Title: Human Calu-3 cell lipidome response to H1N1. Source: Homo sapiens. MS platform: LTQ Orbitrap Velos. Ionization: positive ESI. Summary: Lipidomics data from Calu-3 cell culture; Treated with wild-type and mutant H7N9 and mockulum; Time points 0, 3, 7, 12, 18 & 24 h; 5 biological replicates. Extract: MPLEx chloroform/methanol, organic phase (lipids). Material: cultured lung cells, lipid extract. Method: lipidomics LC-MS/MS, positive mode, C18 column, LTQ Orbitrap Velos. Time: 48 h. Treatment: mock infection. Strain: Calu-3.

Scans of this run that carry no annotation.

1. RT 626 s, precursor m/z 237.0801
(195.0333, 100) (116.9665, 86) (134.9768, 11) (237.0777, 5)

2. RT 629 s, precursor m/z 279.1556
(95.0844, 100) (109.0998, 64) (149.0212, 60) (261.2173, 55) (123.1153, 50) (137.0941, 44) (137.1306, 36) (223.1204, 33) (121.0996, 33) (105.0321, 32) (135.1152, 28) (149.1308, 23) (201.0442, 20) (209.1510, 20) (173.1297, 19) (139.1098, 19) (193.1556, 18) (147.1148, 18) (107.0839, 17) (243.2074, 17) (131.0839, 16) (191.1398, 16) (177.1249, 15) (151.1093, 15) (222.1162, 15) (219.0541, 15) (151.1456, 14) (262.0775, 14) (161.1302, 13) (219.2056, 13) (159.0776, 12) (149.0941, 11) (163.1095, 11) (179.0343, 11) (93.0687, 11) (223.1652, 11)

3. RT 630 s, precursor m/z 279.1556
(205.0195, 100) (261.2043, 100) (243.1598, 35) (223.1475, 22) (148.9839, 20) (167.0079, 15) (123.1345, 11) (151.1728, 9) (137.1331, 8) (146.9243, 8) (195.1877, 7) (233.1804, 7) (113.1293, 7) (135.1718, 5) (209.2394, 5) (262.1556, 5) (173.2108, 5) (161.1258, 4) (251.1637, 4) (207.1686, 4)

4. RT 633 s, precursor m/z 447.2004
(447.2007, 100) (353.1830, 23) (391.1381, 14) (165.0289, 2) (297.1212, 2) (241.0591, 1)

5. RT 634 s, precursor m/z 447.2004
(391.0921, 100) (353.1295, 58)

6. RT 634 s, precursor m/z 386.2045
(105.0321, 100) (297.2368, 13) (313.1132, 12) (128.9499, 8) (102.0226, 8) (242.9257, 6) (98.0393, 6) (159.0232, 6) (271.2325, 6) (117.8606, 6) (187.0982, 6) (342.0199, 6) (255.2751, 6) (165.1673, 5) (255.2891, 5)

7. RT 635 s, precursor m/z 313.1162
(313.1156, 100) (257.0536, 42) (175.0129, 35) (227.0434, 24) (193.0984, 6) (105.0322, 3) (283.1053, 3) (231.0748, 3) (129.0683, 2) (91.0531, 2)

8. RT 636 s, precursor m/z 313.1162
(257.0272, 100) (83.0257, 24) (174.9829, 19) (193.1349, 12) (295.1629, 11) (253.2253, 10) (205.0073, 9) (227.0651, 6) (239.2657, 5) (271.3361, 4) (267.1888, 4)

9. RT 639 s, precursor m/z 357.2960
(316.8539, 100) (115.0375, 33) (267.9639, 29) (105.0322, 26) (326.8490, 25) (227.9223, 14) (91.0532, 8) (317.8562, 6) (298.8424, 5) (287.0021, 5)

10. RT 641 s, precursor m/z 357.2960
(245.0847, 100) (115.0038, 35) (339.2358, 23) (133.0033, 17) (227.1539, 17) (113.1200, 7) (341.0936, 6) (297.0709, 6) (312.8593, 5) (235.2178, 5) (340.2959, 4)

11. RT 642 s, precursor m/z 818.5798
(633.6027, 100) (801.4803, 14) (800.6763, 10) (774.3846, 10) (731.4866, 8) (737.5864, 8) (808.9667, 7)

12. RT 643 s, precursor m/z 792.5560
(607.6036, 100) (606.7316, 18) (605.6135, 17) (775.2328, 17) (705.5300, 12) (775.8912, 9) (750.7374, 4)

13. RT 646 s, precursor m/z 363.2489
(246.9920, 100) (345.1597, 31) (265.1111, 26) (148.9256, 19) (195.1750, 9) (346.0601, 8)

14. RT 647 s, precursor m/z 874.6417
(689.6584, 100) (787.5721, 35) (590.3137, 14) (856.8562, 10) (690.7672, 6) (857.7706, 4)

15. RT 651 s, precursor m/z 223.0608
(223.0608, 100) (105.0323, 52) (207.0294, 41) (209.0088, 25) (145.0628, 12) (164.9556, 8) (181.0984, 6) (205.0983, 5) (129.0685, 2)

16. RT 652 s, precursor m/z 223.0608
(207.0811, 100) (205.0714, 17) (177.0388, 13) (195.1828, 6) (105.0656, 5) (208.9912, 4)

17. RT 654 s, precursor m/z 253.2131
(235.1268, 100) (217.1302, 25) (207.1454, 17) (211.0262, 16) (195.0258, 14) (192.9610, 10) (59.0742, 6) (197.1664, 5) (179.1325, 5)

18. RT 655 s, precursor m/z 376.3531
(284.3298, 100) (208.9849, 85) (358.1404, 76) (359.1052, 40) (316.2421, 21) (367.7471, 14) (334.1014, 12) (318.1685, 9) (214.0837, 9) (331.9170, 8) (288.1081, 8) (285.2616, 8) (344.3722, 7) (270.1989, 7) (312.8968, 7) (331.2694, 7) (150.9748, 7) (291.0235, 6) (361.2484, 6) (341.2666, 6) (348.4165, 6) (325.2565, 5) (279.2872, 5) (328.1665, 5) (179.9498, 5) (273.0742, 5) (335.0975, 5) (302.1742, 5)

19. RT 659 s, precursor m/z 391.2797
(280.0922, 100) (148.9575, 78) (279.0837, 59) (150.0080, 45) (113.0971, 29) (374.1554, 27) (262.1400, 25) (166.9033, 16) (114.1546, 15) (261.1465, 12) (337.0223, 10) (375.1970, 10) (383.8282, 10) (168.0227, 6)

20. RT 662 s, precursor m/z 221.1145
(165.0659, 100) (203.0986, 82) (193.1717, 48) (163.0894, 27) (117.0532, 18) (143.0250, 17) (180.0186, 14) (179.0739, 14) (158.0119, 11) (121.1403, 11) (161.1950, 7) (104.1148, 6) (137.9043, 5) (147.0129, 4)

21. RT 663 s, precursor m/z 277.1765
(221.0939, 100) (259.2428, 20) (203.0389, 16) (165.0672, 8) (231.0820, 7) (235.0488, 5) (163.0670, 4)

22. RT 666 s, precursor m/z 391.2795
(279.0662, 100) (148.9500, 68) (113.0260, 25) (260.9821, 21) (167.0045, 16) (373.2273, 6)

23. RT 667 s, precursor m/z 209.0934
(191.0863, 100) (153.1530, 22) (151.1404, 15) (149.0302, 10) (131.0534, 8) (163.1358, 7) (181.2067, 6) (125.0934, 5) (165.0331, 5) (121.0378, 5) (137.1591, 4)

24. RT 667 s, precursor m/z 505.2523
(447.1997, 100) (108.0431, 29) (353.1818, 6) (505.2558, 5)

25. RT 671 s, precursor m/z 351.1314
(333.2501, 100) (305.1836, 28) (315.1816, 19) (334.3268, 13) (309.1766, 11) (291.0409, 11) (307.1638, 10) (193.0221, 9) (145.0253, 9) (277.1930, 7) (323.7943, 7) (251.2083, 7) (191.1887, 7) (101.0442, 7) (195.1117, 7) (336.0401, 6) (319.3454, 6) (252.0765, 6) (233.0870, 6) (287.1117, 5) (197.1954, 5) (308.1194, 5) (323.0657, 5) (233.9492, 5) (310.1168, 5) (107.0855, 5) (204.9744, 5) (259.1182, 5)

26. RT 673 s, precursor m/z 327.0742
(250.9248, 100) (207.1100, 61) (223.0027, 20) (309.2387, 20) (174.9928, 17) (253.2057, 14) (249.0819, 12) (205.1004, 9) (267.0651, 8) (105.0036, 8) (310.1006, 6) (231.0529, 6) (221.1038, 6)

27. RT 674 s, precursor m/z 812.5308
(725.5931, 100) (605.5640, 91) (207.8901, 75) (627.5714, 63) (714.5347, 51) (812.5371, 14) (548.3215, 7) (528.2703, 6) (794.4088, 4) (795.4951, 4) (604.6921, 4)

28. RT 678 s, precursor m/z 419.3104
(275.0956, 100) (127.0625, 56) (293.1510, 48) (401.2092, 26) (410.7809, 21) (149.0313, 15) (402.2563, 8) (359.2121, 7) (361.1674, 7) (297.2673, 4)

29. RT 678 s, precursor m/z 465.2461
(331.1266, 100) (433.1475, 88) (377.0859, 48) (387.1857, 29) (213.0496, 13) (132.9741, 12) (103.8790, 12) (184.9449, 12) (112.1411, 11) (342.9942, 11) (391.0612, 11) (104.9494, 10) (160.7955, 10)

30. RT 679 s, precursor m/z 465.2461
(447.2196, 100) (409.0073, 75) (433.2934, 72) (424.1981, 62) (387.1057, 54) (448.1632, 53) (420.8145, 33) (404.9453, 33) (405.7452, 21) (352.8904, 19) (259.0252, 16) (429.4404, 15) (345.1909, 13) (333.1838, 13) (403.1721, 12) (407.0543, 11) (422.0371, 11) (315.9136, 11) (329.0926, 10) (308.2542, 9) (331.1973, 8) (125.0876, 8) (456.7905, 8) (423.2015, 8) (437.0551, 7) (375.0894, 7) (355.0291, 7) (410.1235, 7) (307.0459, 7) (393.7888, 7) (172.1503, 6) (267.2685, 6) (391.4312, 5) (360.4347, 5) (250.1812, 5) (235.0732, 5)
